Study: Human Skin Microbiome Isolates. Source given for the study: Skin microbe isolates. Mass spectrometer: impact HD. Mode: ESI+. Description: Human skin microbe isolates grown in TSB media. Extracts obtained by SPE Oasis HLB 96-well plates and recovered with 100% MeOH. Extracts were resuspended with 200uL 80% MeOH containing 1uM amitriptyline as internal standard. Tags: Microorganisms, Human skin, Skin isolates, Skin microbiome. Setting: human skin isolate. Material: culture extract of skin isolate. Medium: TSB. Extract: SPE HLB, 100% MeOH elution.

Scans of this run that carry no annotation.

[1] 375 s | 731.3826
194.9825	3
195.0664	2
211.0617	2
520.2961	9
521.3027	3
538.3052	1
644.0103	7
658.3069	2
675.3204	4
676.3242	2
714.3793	8
715.3858	3
716.3834	2
731.3826	100

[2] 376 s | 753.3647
523.4592	1
558.2754	2
559.2796	1
579.4922	1
751.4654	1
753.3645	100

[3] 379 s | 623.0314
289.9311	7
331.9442	13
351.9508	9
393.9641	23
413.9713	13
415.9659	14
455.9823	20
457.9793	6
475.9893	22
477.9855	37
540.0042	100
541.0068	9
558.0156	33
623.0317	99

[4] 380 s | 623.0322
289.9314	6
331.9443	12
351.9518	8
393.9642	22
413.9714	13
415.9668	13
455.9823	18
457.9796	6
475.9899	22
477.9855	36
540.0042	100
541.0067	8
558.0154	30
623.0313	100

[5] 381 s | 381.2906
137.0328	5
381.2902	100

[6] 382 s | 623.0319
289.9305	6
331.9436	10
351.9515	8
393.9627	21
413.9709	12
415.9661	11
455.9826	17
457.9792	5
475.9896	19
477.9847	34
540.0037	97
541.0058	9
558.0146	31
623.0313	100

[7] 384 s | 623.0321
289.9315	8
331.9448	11
351.9519	9
393.9637	22
413.9705	14
415.9664	13
455.9832	19
457.9780	6
475.9898	21
477.9853	37
540.0037	97
541.0064	10
558.0150	32
623.0315	100

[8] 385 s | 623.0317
289.9320	7
331.9437	11
351.9514	8
393.9642	23
413.9710	14
415.9670	12
455.9824	19
457.9791	6
475.9896	22
477.9861	36
540.0039	98
541.0067	9
558.0152	31
623.0318	100

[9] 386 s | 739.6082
115.0120	8
194.9835	4
198.9581	15
341.2564	4
381.2903	100
382.2940	32
383.2948	5
385.2275	8
565.5125	4
599.5060	8
600.5088	5
644.0095	55
645.0165	12
737.4418	4

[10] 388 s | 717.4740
176.9715	4
194.9842	100
195.9878	4
523.4690	15
524.4720	8
545.4541	4
605.3779	4

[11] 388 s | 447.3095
72.9947	5
85.0696	4
104.9722	100
105.9749	5
106.9679	5
146.8886	6
176.9982	13
207.0772	4
445.3159	4
445.3564	13

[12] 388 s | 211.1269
70.0318	71
72.0118	8
86.0646	28
98.0310	100
114.0641	31
138.1034	68
150.0418	10
153.0438	11
154.0512	82
155.0554	10
155.1313	15
183.1289	28
185.0520	7
211.1266	86

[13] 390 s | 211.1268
70.0318	71
72.0108	8
86.0659	31
98.0310	100
114.0641	38
127.0610	9
138.1036	60
153.0442	10
154.0510	76
155.0548	9
155.1327	21
183.1297	39
194.0982	12
211.1264	75

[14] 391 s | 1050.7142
227.1600	18
229.1040	18
342.1925	46
352.2398	25
455.2840	75
456.2822	18
465.3299	26
483.3401	26
568.3747	21
596.4259	31
699.4652	79
700.4734	37
1032.6967	17
1050.7151	100

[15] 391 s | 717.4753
194.9843	100
195.9882	5
523.4696	14
524.4743	6
545.4497	5

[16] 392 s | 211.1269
70.0314	55
72.0108	10
86.0651	16
98.0307	100
114.0652	25
138.1033	60
153.0441	11
154.0505	72
155.0563	5
155.1328	12
183.1310	20
194.0992	6
209.1105	6
211.1266	64

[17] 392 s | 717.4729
176.9704	4
194.9840	100
195.9866	4
523.4691	15
524.4733	5
545.4542	4

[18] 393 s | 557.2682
225.0282	5
245.0947	4
249.0982	4
256.2518	4
283.2502	8
355.0557	5
360.1816	5
555.1811	4
555.2711	4
555.5157	5
557.2679	100

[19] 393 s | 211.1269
70.0317	71
72.0109	11
86.0659	38
98.0307	100
114.0650	35
127.0608	11
138.1041	66
153.0442	12
154.0510	83
155.1316	16
166.1001	9
183.1288	26
194.0986	9
211.1263	90

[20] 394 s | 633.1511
223.0479	1
224.0476	1
225.0435	2
268.9787	1
283.0338	1
284.9975	1
286.9972	1
299.0518	2
301.0501	1
355.0587	2
356.0602	2
357.0570	6
359.0214	1
633.1497	100

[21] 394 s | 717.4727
194.9841	100
523.4681	11
524.4734	6
545.4486	3

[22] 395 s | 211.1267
70.0319	75
72.0111	12
86.0656	22
98.0306	100
114.0641	41
138.1036	64
140.1189	8
150.0440	7
153.0425	13
154.0510	75
155.1325	18
183.1299	42
194.0986	9
211.1272	76

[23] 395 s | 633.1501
223.0475	2
224.0495	1
225.0291	1
227.0221	1
284.9977	1
286.9948	1
299.0471	1
301.0525	1
355.0610	2
356.0628	2
357.0602	4
358.0582	2
361.0173	1
633.1499	100

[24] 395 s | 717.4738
194.9841	100
195.9881	4
523.4699	11
524.4751	4
545.4535	3
715.4529	3

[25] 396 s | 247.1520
70.0318	4
98.0296	7
107.0332	8
120.0537	25
124.0609	100
125.0639	5
126.0539	3
148.0656	22
154.0508	22
165.0926	9
172.0926	5
181.0746	3
217.1174	3

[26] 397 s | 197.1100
70.0317	45
72.0481	11
98.0311	81
100.0470	15
124.0864	52
126.0538	5
127.0608	8
135.0191	7
137.0475	5
141.1144	16
153.0419	22
154.0508	100
169.1120	48
197.1099	35

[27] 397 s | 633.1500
223.0462	2
225.0476	2
227.0238	2
284.9954	2
286.9920	2
299.0484	5
355.0602	3
357.0580	5
358.0576	2
360.0182	2
361.0174	2
631.2888	2
631.4858	3
633.1500	100

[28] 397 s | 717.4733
194.9839	100
195.9884	3
523.4704	14
524.4742	7

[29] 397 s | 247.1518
70.0310	6
98.0302	10
107.0316	7
120.0539	34
124.0614	100
125.0635	9
148.0635	19
154.0525	17
165.0905	5
172.0882	3

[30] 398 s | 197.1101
70.0321	42
72.0473	16
98.0311	59
100.0454	12
124.0856	54
126.0529	5
137.0465	5
141.1143	14
153.0427	13
154.0514	100
155.0565	4
169.1129	25
180.0855	3
197.1105	40

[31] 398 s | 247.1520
70.0328	5
98.0299	7
103.0262	5
107.0320	10
120.0548	39
121.0588	4
124.0612	100
125.0668	5
148.0645	29
149.0665	5
154.0513	22
165.0911	17
172.0901	7
189.0962	4

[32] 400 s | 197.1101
70.0320	41
71.0351	6
72.0477	26
98.0309	74
100.0475	10
124.0860	32
127.0606	4
141.1152	13
152.0850	5
153.0431	11
154.0510	100
155.0579	9
169.1133	23
197.1101	41

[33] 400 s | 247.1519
70.0310	6
83.0292	5
98.0309	6
103.0255	5
107.0328	5
120.0554	22
124.0610	100
125.0628	6
148.0638	26
154.0514	21
165.0918	6
245.1164	3

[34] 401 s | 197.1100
70.0317	55
72.0474	17
98.0311	53
100.0462	13
111.9993	6
124.0868	44
125.0903	5
137.0470	5
141.1151	10
153.0437	19
154.0515	100
155.0541	8
169.1126	32
197.1111	33

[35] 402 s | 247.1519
83.0296	3
91.0260	4
98.0310	6
103.0269	8
107.0302	8
120.0545	25
124.0610	100
125.0646	5
131.0219	4
148.0638	37
153.0446	6
154.0504	32
165.0924	6
245.1140	3

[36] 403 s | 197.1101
70.0321	50
72.0481	17
98.0307	83
99.0332	7
100.0475	9
124.0861	52
137.0472	5
141.1147	14
153.0425	15
154.0513	100
155.0551	9
169.1128	45
180.0865	4
197.1098	39

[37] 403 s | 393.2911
113.0335	4
148.9999	100
150.0030	9
167.0127	6
209.0609	5
283.1013	5
391.2007	8
391.2707	14
393.2902	45

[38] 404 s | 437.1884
209.0591	3
211.1253	3
229.1390	4
303.1143	2
435.1661	3
435.2255	2
435.2747	2
437.1891	100

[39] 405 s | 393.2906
120.9999	6
149.0000	100
197.1109	6
391.2779	4
393.2899	22

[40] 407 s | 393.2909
149.0003	100
197.1106	7
237.0964	6
391.2029	13
391.2418	8
391.2666	9
393.2910	18

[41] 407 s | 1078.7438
227.1600	27
342.1917	30
380.2748	20
398.2845	23
455.2800	57
493.3634	18
511.3784	31
568.3699	29
606.4476	21
624.4547	31
681.4561	18
699.4678	100
700.4672	32
1078.7469	76

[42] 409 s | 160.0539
103.0264	4
115.0278	30
117.0300	26
130.0405	100
131.0448	12
132.0561	27
133.0609	4
142.0418	10
143.0493	40
144.0523	5
160.0535	36

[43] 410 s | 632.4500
211.0760	1
215.1209	1
355.0616	2
356.0618	2
433.2285	1
520.3215	9
521.3324	3
522.3338	4
534.3401	1
629.4431	2
629.4957	2
632.4509	100

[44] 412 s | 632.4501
295.1340	1
409.2163	2
505.3116	2
508.4025	2
520.3198	6
521.3252	2
522.3344	6
523.3326	2
534.3380	2
629.4361	1
629.5364	1
630.4240	2
630.5092	1
632.4505	100

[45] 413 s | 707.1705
194.9835	19
223.0459	3
299.0517	3
355.0605	4
356.0628	4
357.0575	5
358.0618	3
361.0180	3
510.4600	4
523.4680	3
535.4717	3
537.4819	5
704.4522	3
707.1694	100

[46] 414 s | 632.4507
224.0407	2
356.0535	2
503.2913	2
505.3153	3
520.3268	8
521.3338	3
522.3391	5
523.3528	3
629.2106	2
629.4397	3
629.4971	3
632.4494	100

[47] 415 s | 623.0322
289.9314	6
331.9450	12
351.9521	9
393.9639	23
413.9712	15
415.9668	14
455.9829	20
457.9784	6
475.9898	21
477.9857	39
540.0042	100
541.0067	10
558.0153	33
623.0318	100

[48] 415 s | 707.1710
194.9836	16
223.0479	3
284.9992	2
299.0508	2
300.0493	2
301.0470	2
355.0601	4
356.0608	4
357.0577	5
359.0169	2
361.0188	2
510.4539	2
537.4823	4
707.1701	100

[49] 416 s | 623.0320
289.9314	6
331.9442	11
351.9514	7
393.9635	21
413.9705	14
415.9665	13
455.9827	20
457.9785	6
475.9900	21
477.9856	37
540.0038	100
541.0065	9
558.0153	31
623.0317	95

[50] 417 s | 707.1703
194.9837	23
223.0476	4
299.0498	3
301.0502	2
355.0613	5
357.0601	8
360.0246	2
361.0212	3
509.4539	3
510.4587	3
535.4697	3
537.4852	7
704.4529	3
707.1694	100

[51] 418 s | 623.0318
289.9314	7
331.9445	12
351.9507	9
393.9636	22
413.9714	13
415.9665	13
455.9830	19
457.9790	6
475.9897	21
477.9858	36
540.0042	97
541.0063	8
558.0155	31
623.0317	100

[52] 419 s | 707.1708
176.9727	5
194.9845	100
195.9876	10
196.9866	5
223.0477	5
299.2446	6
357.0532	8
509.4562	13
510.4580	17
535.4698	9
537.4857	16
704.4552	12
705.4668	6
707.1669	81

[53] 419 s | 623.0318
289.9314	7
331.9440	13
351.9517	8
393.9639	23
413.9707	14
415.9670	14
455.9831	21
457.9789	6
475.9900	21
477.9856	38
540.0042	100
541.0062	9
558.0146	33
623.0314	100

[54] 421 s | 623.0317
289.9319	6
331.9441	12
351.9521	9
393.9638	24
413.9715	14
415.9666	14
455.9830	20
457.9791	7
475.9900	24
477.9858	39
540.0043	100
541.0073	10
558.0156	32
623.0317	97

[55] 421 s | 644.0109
145.0784	6
181.0644	6
194.9863	7
252.0703	11
254.0871	6
255.2234	6
278.1527	6
283.2527	10
422.2146	12
517.3018	8
534.3372	86
535.3458	21
641.5784	6
644.0106	100

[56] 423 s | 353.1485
267.1075	6
284.2816	10
285.2834	4
291.1477	2
293.1314	4
351.1745	3
351.2046	6
353.1480	100

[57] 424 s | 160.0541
115.0280	12
117.0305	11
118.0353	3
120.0303	4
130.0405	100
131.0436	5
132.0558	18
142.0416	5
143.0490	27
158.0390	5
160.0533	37

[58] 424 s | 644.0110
137.1097	7
184.8671	6
194.9846	8
209.0578	6
224.0744	6
236.9317	7
283.2486	7
311.2844	17
534.3381	36
535.3366	12
641.2670	8
641.5048	8
644.0104	100

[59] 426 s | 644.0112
81.0407	5
194.9875	6
283.2496	9
523.4683	6
524.4756	5
534.3470	5
545.4541	5
641.3428	6
641.4028	5
641.5161	9
644.0099	100

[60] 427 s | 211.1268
70.0318	70
86.0659	43
98.0306	93
110.0323	11
114.0644	42
127.0623	8
138.1030	83
150.0440	17
153.0421	16
154.0512	82
155.1313	22
183.1295	49
194.0981	16
211.1258	100

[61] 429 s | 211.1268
70.0318	73
72.0108	8
86.0648	26
98.0308	100
114.0635	27
138.1035	73
150.0426	16
153.0470	6
154.0505	79
155.0555	9
155.1322	22
183.1283	26
194.0960	9
211.1273	82

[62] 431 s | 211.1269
70.0314	58
72.0123	11
86.0649	26
98.0311	100
110.0322	6
114.0640	29
138.1026	52
150.0417	8
153.0442	5
154.0515	67
155.1348	12
183.1295	28
194.0980	7
211.1260	54

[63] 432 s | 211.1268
70.0321	71
72.0112	9
86.0656	44
98.0307	100
114.0646	39
138.1033	66
150.0422	13
153.0422	17
154.0510	75
155.0529	7
155.1323	26
183.1291	40
194.0978	11
211.1257	87

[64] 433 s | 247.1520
98.0319	10
107.0330	6
120.0552	23
124.0608	100
125.0649	6
148.0633	14
154.0517	8
165.0921	9

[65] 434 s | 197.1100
70.0314	62
72.0480	22
91.0232	10
98.0308	100
100.0470	15
109.0477	7
124.0870	54
141.1145	21
153.0437	10
154.0515	100
169.1123	28
180.0798	12
195.0937	9
197.1095	46

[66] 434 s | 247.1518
83.0284	6
98.0303	4
107.0331	7
120.0547	23
124.0610	100
125.0639	3
148.0635	23
149.0663	4
153.0437	4
154.0518	10
165.0924	8

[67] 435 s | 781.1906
184.0536	4
223.0474	4
299.0509	4
300.0508	4
301.0493	3
355.0616	8
356.0615	8
357.0596	9
358.0580	3
359.0225	4
361.0183	4
371.0927	4
523.4716	5
781.1893	100

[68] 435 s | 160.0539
115.0267	26
116.0275	3
117.0312	18
130.0400	100
131.0435	12
132.0562	24
133.0583	5
142.0412	10
143.0496	33
160.0533	35

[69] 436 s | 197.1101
70.0317	47
72.0475	18
98.0306	86
99.0343	8
100.0452	7
111.9997	7
124.0863	57
141.1154	11
153.0431	14
154.0510	100
169.1127	30
180.0820	8
195.0930	8
197.1094	39

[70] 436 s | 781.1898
184.0545	5
223.0464	4
284.9980	3
299.0506	6
300.0513	4
301.0472	5
355.0609	9
356.0622	7
357.0587	9
359.0201	5
360.0214	3
361.0185	5
373.0883	3
781.1894	100

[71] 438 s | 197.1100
70.0323	39
72.0480	17
98.0308	64
100.0459	7
124.0869	31
126.0530	7
141.1150	17
149.0852	5
153.0432	15
154.0516	100
155.0558	6
169.1116	29
180.0812	6
197.1102	39

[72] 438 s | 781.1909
184.0548	4
223.0469	3
284.9972	3
299.0519	7
301.0479	3
355.0628	10
356.0613	8
357.0602	9
359.0220	4
361.0169	3
373.0918	3
431.0811	3
523.4679	3
781.1899	100

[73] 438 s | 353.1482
83.0527	2
181.0616	3
209.0608	4
237.0979	3
265.1289	3
267.1054	2
293.1266	3
303.1013	2
351.1675	10
351.2039	5
353.1481	100

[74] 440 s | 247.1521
98.0313	8
107.0326	13
120.0534	17
121.0554	5
124.0611	100
125.0653	8
148.0644	24
153.0414	4
154.0509	16
165.0923	11
189.0935	4

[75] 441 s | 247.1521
83.0280	3
98.0293	4
107.0317	4
120.0550	20
124.0610	100
125.0639	7
148.0639	23
154.0494	13
165.0945	6
172.0908	4

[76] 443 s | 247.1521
70.0317	4
83.0298	7
107.0328	9
120.0541	21
121.0569	3
124.0611	100
125.0654	11
148.0649	28
153.0425	3
154.0511	14
165.0923	14

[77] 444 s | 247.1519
98.0317	4
107.0330	5
120.0548	14
124.0610	100
125.0645	6
148.0632	24
154.0514	13
165.0916	7

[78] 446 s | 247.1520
70.0302	4
98.0312	7
103.0276	3
107.0328	7
120.0544	16
124.0612	100
125.0635	6
148.0643	24
154.0501	7
165.0931	7

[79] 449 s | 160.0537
105.0415	4
115.0280	21
117.0296	22
118.0384	5
130.0401	100
131.0447	11
132.0568	29
142.0405	6
143.0492	34
144.0290	4
144.0547	4
158.0354	5
160.0544	56

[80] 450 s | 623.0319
289.9310	6
331.9438	13
351.9520	9
393.9639	22
413.9709	14
415.9661	14
455.9829	21
457.9780	6
475.9893	22
477.9855	38
540.0038	99
541.0065	9
558.0151	35
623.0314	100

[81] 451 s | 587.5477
197.0614	1
197.1097	2
209.0597	1
222.1078	1
437.1848	7
438.1967	4
475.9838	2
558.0085	11
559.0187	1
584.2740	2
585.2995	2
585.4457	2
586.0446	3
587.5482	100

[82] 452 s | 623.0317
289.9312	6
331.9439	11
351.9508	9
393.9642	22
413.9711	13
415.9669	13
455.9828	20
457.9792	6
475.9897	21
477.9853	37
540.0039	100
541.0068	8
558.0148	32
623.0315	98

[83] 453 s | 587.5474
221.1018	2
283.2558	2
437.1876	13
438.1956	4
455.9753	3
558.0121	16
559.0153	2
584.2711	2
585.2741	2
585.4484	3
586.0461	6
587.5472	100

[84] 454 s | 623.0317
289.9311	7
331.9437	11
351.9514	9
393.9633	22
413.9706	15
415.9655	14
455.9837	20
457.9803	5
475.9890	22
477.9858	40
540.0039	100
541.0048	10
558.0141	32
623.0313	99

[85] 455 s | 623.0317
289.9318	5
331.9440	10
351.9509	6
393.9639	20
413.9718	12
415.9665	12
455.9831	16
457.9788	6
475.9907	19
477.9852	34
540.0040	90
541.0066	9
558.0156	30
623.0316	100

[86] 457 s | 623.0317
289.9315	7
331.9440	12
351.9509	9
393.9643	23
413.9702	15
415.9666	15
455.9828	21
457.9792	7
475.9903	22
477.9850	37
540.0042	100
541.0067	10
558.0146	32
623.0314	94

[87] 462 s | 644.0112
147.0941	8
184.8704	9
189.1438	17
292.1089	9
311.2853	8
347.1682	45
403.2394	8
423.1975	10
441.2862	39
442.2898	8
523.4658	11
591.3959	13
641.2996	8
644.0107	100

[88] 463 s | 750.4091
198.9559	6
709.3826	100
710.3835	49
711.3799	50
712.3850	27

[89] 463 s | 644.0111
147.0927	10
189.1451	25
255.2216	17
283.2478	17
291.1017	30
311.2892	20
347.1665	64
348.1767	16
385.2111	11
441.2877	53
523.4747	16
591.3958	18
641.5894	11
644.0116	100

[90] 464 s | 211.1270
70.0322	30
72.0107	6
86.0651	20
98.0314	100
114.0647	30
127.0623	9
138.1029	54
150.0441	18
153.0439	11
154.0509	69
155.1315	14
166.1018	6
183.1297	47
211.1269	96

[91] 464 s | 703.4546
194.9844	100
195.9874	4
509.4535	18
510.4579	7
531.4397	3
703.4554	20
